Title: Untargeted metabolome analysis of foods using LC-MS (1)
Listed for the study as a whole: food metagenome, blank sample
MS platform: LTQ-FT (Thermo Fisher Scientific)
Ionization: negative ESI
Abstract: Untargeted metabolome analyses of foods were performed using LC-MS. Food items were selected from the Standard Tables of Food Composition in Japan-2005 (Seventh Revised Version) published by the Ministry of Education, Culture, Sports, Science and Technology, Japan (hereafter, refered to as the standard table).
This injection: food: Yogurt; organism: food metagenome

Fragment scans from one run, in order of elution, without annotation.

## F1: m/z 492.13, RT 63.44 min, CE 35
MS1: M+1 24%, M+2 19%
idx,mass/charge,height
1,202.979,17
2,226.933,16
3,244.866,32
4,270.931,26
5,292.858,51
6,314.052,60
7,369.353,23
8,378.177,19
9,383.378,17
10,390.899,24
11,407.163,12
12,423.970,16
13,445.456,132
14,446.463,150
15,448.331,19
16,450.030,14
17,454.086,385
18,455.311,175
19,456.351,999
20,457.248,17
21,474.252,94
22,483.143,16

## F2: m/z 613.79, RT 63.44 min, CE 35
idx,mass/charge,height
1,234.996,325
2,255.246,61
3,285.884,99
4,313.858,125
5,319.116,144
6,323.979,48
7,430.137,112
8,456.322,143
9,467.158,124
10,505.326,122
11,512.904,297
12,515.331,209
13,517.230,174
14,522.840,524
15,523.961,135
16,525.949,178
17,527.098,405
18,541.264,42
19,549.547,267
20,555.445,126
21,556.953,235
22,567.401,365
23,568.125,214
24,569.617,158
25,573.043,75
26,595.278,594
27,596.004,706
28,597.940,55
29,603.888,999

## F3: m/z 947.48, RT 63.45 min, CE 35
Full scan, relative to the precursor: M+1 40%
idx,mass/charge,height
1,306.262,999
2,518.405,89
3,578.419,141
4,597.221,115
5,599.277,146
6,741.482,96
7,791.123,154
8,802.348,72
9,834.987,85
10,901.512,152
11,902.579,248
12,903.500,579
13,911.153,84
14,929.606,277

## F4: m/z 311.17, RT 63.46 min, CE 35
idx,mass/charge,height
1,123.144,38
2,140.971,16
3,142.100,11
4,151.027,44
5,170.109,15
6,182.940,799
7,183.932,83
8,197.178,92
9,205.229,40
10,226.260,34
11,238.784,58
12,240.014,17
13,241.055,11
14,251.289,32
15,263.092,33
16,266.281,18
17,267.328,171
18,268.183,26
19,268.943,25
20,272.950,19
21,274.838,35
22,293.144,999
23,294.133,59

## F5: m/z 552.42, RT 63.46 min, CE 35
idx,mass/charge,height
1,203.814,204
2,221.890,209
3,246.020,81
4,247.050,73
5,290.180,162
6,318.233,105
7,331.847,130
8,333.005,38
9,351.908,97
10,353.976,274
11,396.324,136
12,404.961,53
13,432.012,161
14,438.038,96
15,452.551,184
16,455.055,62
17,456.195,457
18,457.555,63
19,464.977,123
20,469.123,108
21,476.314,132
22,480.200,69
23,483.923,54
24,488.183,42
25,506.084,702
26,506.780,55
27,507.435,197
28,514.050,582
29,516.172,999
30,517.585,89
31,533.974,855
32,535.167,580
33,535.965,188
34,537.378,93
35,538.450,36
36,542.750,325

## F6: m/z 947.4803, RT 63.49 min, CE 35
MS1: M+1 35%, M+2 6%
idx,mass/charge,height
1,306.205,999
2,478.517,43
3,640.393,205
4,723.949,577
5,873.486,151
6,884.742,53
7,904.103,146
8,920.574,43
9,928.804,114
10,932.830,251

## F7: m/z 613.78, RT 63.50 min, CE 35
idx,mass/charge,height
1,415.089,139
2,416.847,115
3,419.424,358
4,431.351,94
5,439.172,437
6,462.077,130
7,466.764,177
8,497.368,192
9,503.870,248
10,517.568,816
11,523.307,583
12,529.146,264
13,530.155,208
14,545.919,327
15,549.858,338
16,551.124,161
17,567.328,999
18,570.508,573
19,575.957,157
20,577.198,571
21,578.192,213
22,584.148,245
23,588.576,193
24,596.365,409

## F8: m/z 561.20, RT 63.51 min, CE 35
idx,mass/charge,height
1,293.013,65
2,296.045,110
3,303.018,389
4,346.026,220
5,372.863,142
6,375.197,351
7,397.089,457
8,404.876,99
9,429.352,134
10,431.114,91
11,455.699,203
12,462.162,134
13,466.332,117
14,472.942,216
15,474.972,91
16,476.856,196
17,490.314,180
18,492.987,468
19,508.362,125
20,515.304,309
21,516.365,516
22,517.387,454
23,523.160,224
24,525.695,569
25,526.889,563
26,531.031,483
27,532.375,659
28,543.256,999

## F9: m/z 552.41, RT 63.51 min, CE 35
idx,mass/charge,height
1,203.791,136
2,220.096,160
3,297.264,38
4,340.025,177
5,379.437,190
6,384.118,47
7,393.368,148
8,396.472,384
9,404.886,88
10,430.213,198
11,436.262,74
12,442.913,302
13,450.273,101
14,456.427,394
15,458.338,216
16,464.569,122
17,467.102,66
18,475.903,80
19,476.987,38
20,483.120,113
21,483.746,195
22,484.682,60
23,502.223,205
24,504.337,212
25,507.037,312
26,507.813,498
27,511.030,159
28,514.168,879
29,516.113,999
30,517.155,106
31,520.041,51
32,529.016,34
33,534.090,262
34,534.818,148
35,536.955,357

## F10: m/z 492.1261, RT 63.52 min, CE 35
idx,mass/charge,height
1,159.903,11
2,270.848,17
3,283.214,16
4,289.316,15
5,305.680,14
6,338.044,16
7,345.007,30
8,347.053,18
9,362.071,21
10,394.160,11
11,396.352,27
12,400.027,11
13,401.999,32
14,408.246,21
15,419.445,15
16,432.103,16
17,434.470,27
18,445.342,125
19,446.453,19
20,454.274,441
21,455.292,102
22,456.243,999
23,469.304,24
24,473.717,113
25,480.986,17

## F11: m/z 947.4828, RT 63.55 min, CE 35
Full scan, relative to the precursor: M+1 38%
idx,mass/charge,height
1,306.014,999
2,323.159,136
3,618.274,80
4,758.189,80
5,801.224,98
6,831.436,211
7,835.010,250
8,856.556,156
9,872.700,97
10,874.928,37
11,902.486,257
12,903.562,227
13,905.381,201
14,910.756,32
15,929.240,223

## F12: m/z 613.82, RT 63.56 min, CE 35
idx,mass/charge,height
1,329.023,318
2,330.250,205
3,357.219,298
4,383.216,260
5,441.076,300
6,485.366,88
7,487.188,152
8,501.851,132
9,515.725,970
10,516.987,369
11,523.592,78
12,525.206,297
13,526.358,316
14,527.143,147
15,534.532,170
16,535.171,87
17,541.607,361
18,559.364,125
19,567.518,333
20,570.277,78
21,576.004,87
22,578.557,123
23,594.419,477
24,595.406,999
25,596.262,168
26,598.601,894
27,604.864,324

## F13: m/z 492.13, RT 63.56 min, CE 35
idx,mass/charge,height
1,188.104,17
2,201.048,50
3,204.932,15
4,275.060,30
5,287.136,18
6,345.026,11
7,354.291,38
8,365.217,21
9,366.171,14
10,372.359,15
11,403.043,13
12,419.886,12
13,433.860,24
14,441.157,49
15,445.387,47
16,446.112,44
17,447.824,137
18,450.239,19
19,454.333,351
20,455.182,90
21,456.265,999
22,457.374,25
23,467.404,16
24,473.219,41
25,474.072,85
26,475.116,35
27,476.998,13

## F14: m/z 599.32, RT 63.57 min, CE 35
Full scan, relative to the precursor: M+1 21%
idx,mass/charge,height
1,266.966,79
2,278.993,85
3,283.274,999
4,294.955,43
5,301.185,78
6,315.220,572
7,325.144,197
8,390.959,29
9,393.394,87
10,419.383,366
11,483.343,177
12,495.048,128
13,503.478,233
14,509.182,66
15,511.855,57
16,525.938,71
17,536.705,51
18,541.143,30
19,552.828,538
20,555.325,701
21,561.179,74
22,562.747,280
23,573.137,42
24,581.082,989
25,581.985,285
26,589.454,466

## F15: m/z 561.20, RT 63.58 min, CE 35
idx,mass/charge,height
1,326.979,155
2,351.392,137
3,361.422,141
4,371.286,248
5,380.986,117
6,397.288,241
7,410.880,126
8,415.323,239
9,418.059,69
10,441.393,130
11,445.350,80
12,455.516,185
13,473.126,64
14,474.084,111
15,486.107,235
16,487.344,200
17,490.051,153
18,492.212,105
19,493.197,120
20,496.822,75
21,501.336,77
22,502.988,213
23,504.349,168
24,513.954,125
25,514.984,585
26,516.856,58
27,518.775,173
28,522.766,124
29,525.086,999
30,542.999,104
31,551.646,330

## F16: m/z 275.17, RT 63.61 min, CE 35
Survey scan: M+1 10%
idx,mass/charge,height
1,231.057,16
2,257.249,999
3,259.210,18

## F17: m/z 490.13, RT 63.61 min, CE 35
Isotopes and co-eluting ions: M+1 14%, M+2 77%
idx,mass/charge,height
1,393.419,14
2,402.370,24
3,415.961,24
4,418.301,21
5,422.218,13
6,436.026,12
7,437.016,13
8,443.295,67
9,446.092,42
10,449.288,15
11,451.020,20
12,453.284,39
13,454.220,999
14,455.259,43
15,457.242,17
16,460.425,16
17,471.131,30
18,472.200,99

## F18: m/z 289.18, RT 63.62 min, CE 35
idx,mass/charge,height
1,208.861,12
2,227.023,25
3,242.847,12
4,251.766,11
5,252.963,13
6,271.199,999
7,273.222,28

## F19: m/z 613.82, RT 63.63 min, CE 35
idx,mass/charge,height
1,293.192,306
2,306.314,324
3,441.306,237
4,460.346,453
5,472.128,332
6,485.218,330
7,497.165,278
8,500.116,453
9,508.560,107
10,509.778,342
11,523.175,251
12,525.104,145
13,526.092,89
14,530.093,290
15,539.163,326
16,541.653,127
17,542.330,593
18,545.234,495
19,547.424,357
20,554.885,228
21,559.381,166
22,565.694,796
23,567.012,375
24,568.158,119
25,569.530,183
26,570.216,341
27,573.441,91
28,577.156,155
29,578.046,999
30,582.890,163
31,583.550,88
32,595.539,137
33,596.589,252
34,599.643,796

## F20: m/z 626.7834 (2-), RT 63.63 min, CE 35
idx,mass/charge,height
1,203.902,94
2,306.051,693
3,315.116,207
4,324.212,61
5,387.828,123
6,405.285,91
7,435.059,260
8,450.279,270
9,474.531,71
10,525.119,179
11,534.491,56
12,538.802,80
13,541.561,557
14,542.973,362
15,544.452,46
16,562.550,56
17,569.510,135
18,572.663,66
19,580.040,183
20,580.830,82
21,591.271,739
22,597.010,90
23,599.555,134
24,611.186,90
25,613.329,751
26,614.405,41
27,775.433,81
28,947.518,999
29,948.381,351
30,967.875,57

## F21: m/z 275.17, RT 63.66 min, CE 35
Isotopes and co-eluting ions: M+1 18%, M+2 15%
idx,mass/charge,height
1,231.151,21
2,257.237,999
3,259.144,29

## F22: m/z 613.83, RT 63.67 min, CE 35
idx,mass/charge,height
1,331.286,167
2,339.064,174
3,343.135,147
4,346.847,173
5,423.961,333
6,425.302,66
7,440.438,98
8,459.047,171
9,469.257,90
10,476.527,53
11,482.988,101
12,497.313,98
13,522.840,159
14,524.080,100
15,526.971,184
16,527.808,65
17,530.147,226
18,535.676,287
19,537.280,160
20,547.055,78
21,551.631,339
22,561.978,646
23,565.958,122
24,567.706,584
25,568.407,79
26,570.073,150
27,570.845,96
28,577.420,268
29,580.073,86
30,586.869,135
31,594.926,999
32,595.731,227
33,597.087,105

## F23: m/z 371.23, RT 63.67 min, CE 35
idx,mass/charge,height
1,166.885,11
2,183.138,24
3,184.959,61
4,199.170,12
5,201.212,11
6,233.878,10
7,251.202,15
8,259.320,32
9,269.026,15
10,280.980,15
11,282.030,40
12,285.327,15
13,291.182,21
14,299.348,55
15,308.234,16
16,310.909,10
17,317.284,14
18,325.313,98
19,326.938,84
20,328.060,19
21,329.277,59
22,332.896,17
23,335.218,59
24,353.291,999
25,354.391,20
26,355.416,99

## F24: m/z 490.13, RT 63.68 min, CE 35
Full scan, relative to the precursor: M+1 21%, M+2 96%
idx,mass/charge,height
1,199.216,27
2,200.891,13
3,341.067,20
4,373.157,30
5,389.724,29
6,394.167,28
7,430.112,14
8,443.660,121
9,445.706,13
10,452.273,36
11,453.185,35
12,454.173,999
13,459.360,14
14,471.850,41
15,472.473,18
16,475.287,23

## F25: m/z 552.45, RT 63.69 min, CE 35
idx,mass/charge,height
1,168.912,66
2,178.820,69
3,202.785,45
4,203.923,81
5,219.819,117
6,221.791,499
7,261.780,57
8,282.011,67
9,324.032,43
10,331.016,34
11,342.933,140
12,359.891,32
13,394.116,111
14,409.336,51
15,417.283,55
16,422.196,64
17,443.866,40
18,450.108,51
19,456.213,999
20,463.173,48
21,464.824,45
22,488.193,43
23,490.817,143
24,495.978,94
25,505.867,211
26,507.553,84
27,508.187,87
28,509.928,92
29,514.279,211
30,516.448,37
31,517.338,130
32,522.076,53
33,533.927,662
34,534.981,56
35,537.627,52
36,550.497,109

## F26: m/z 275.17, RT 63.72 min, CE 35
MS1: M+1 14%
idx,mass/charge,height
1,187.008,11
2,213.107,12
3,230.881,14
4,257.283,999
5,259.127,20

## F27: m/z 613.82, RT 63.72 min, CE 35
idx,mass/charge,height
1,207.101,165
2,221.798,320
3,306.053,794
4,307.163,364
5,355.110,310
6,372.139,492
7,384.047,561
8,456.346,164
9,458.180,336
10,480.303,324
11,483.244,240
12,488.993,425
13,493.091,603
14,499.300,494
15,502.576,484
16,504.871,224
17,512.296,192
18,523.129,181
19,524.985,378
20,533.074,294
21,546.343,239
22,551.155,509
23,552.148,713
24,553.437,335
25,554.392,701
26,568.168,165
27,569.226,467
28,575.013,427
29,575.877,192
30,577.184,999
31,578.265,728
32,583.407,364
33,595.262,944
34,596.312,482
35,597.225,608
36,611.065,396

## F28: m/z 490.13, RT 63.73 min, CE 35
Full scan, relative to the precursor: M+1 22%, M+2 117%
idx,mass/charge,height
1,331.782,19
2,394.471,24
3,397.090,11
4,415.169,13
5,443.341,100
6,444.309,70
7,448.199,15
8,454.185,999
9,469.829,13
10,472.282,64

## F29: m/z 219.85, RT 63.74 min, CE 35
idx,mass/charge,height
1,74.971,25
2,139.166,102
3,146.972,114
4,163.019,27
5,173.001,508
6,173.885,45
7,175.224,63
8,176.151,78
9,176.932,33
10,178.081,119
11,182.880,80
12,183.911,120
13,190.221,47
14,191.798,42
15,200.137,52
16,201.226,693
17,201.923,999
18,203.128,34

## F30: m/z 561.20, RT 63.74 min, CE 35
idx,mass/charge,height
1,243.983,67
2,245.170,51
3,249.079,181
4,255.216,138
5,282.844,226
6,293.075,114
7,326.148,119
8,349.234,96
9,399.110,134
10,425.339,77
11,434.214,215
12,445.004,241
13,447.426,51
14,459.446,72
15,465.336,152
16,473.002,265
17,474.315,199
18,493.052,97
19,498.098,142
20,515.080,999
21,517.901,515
22,519.004,47
23,525.142,201
24,525.839,146
25,526.505,39
26,529.690,154
27,531.079,119
28,537.953,150
29,543.163,268
30,543.985,172
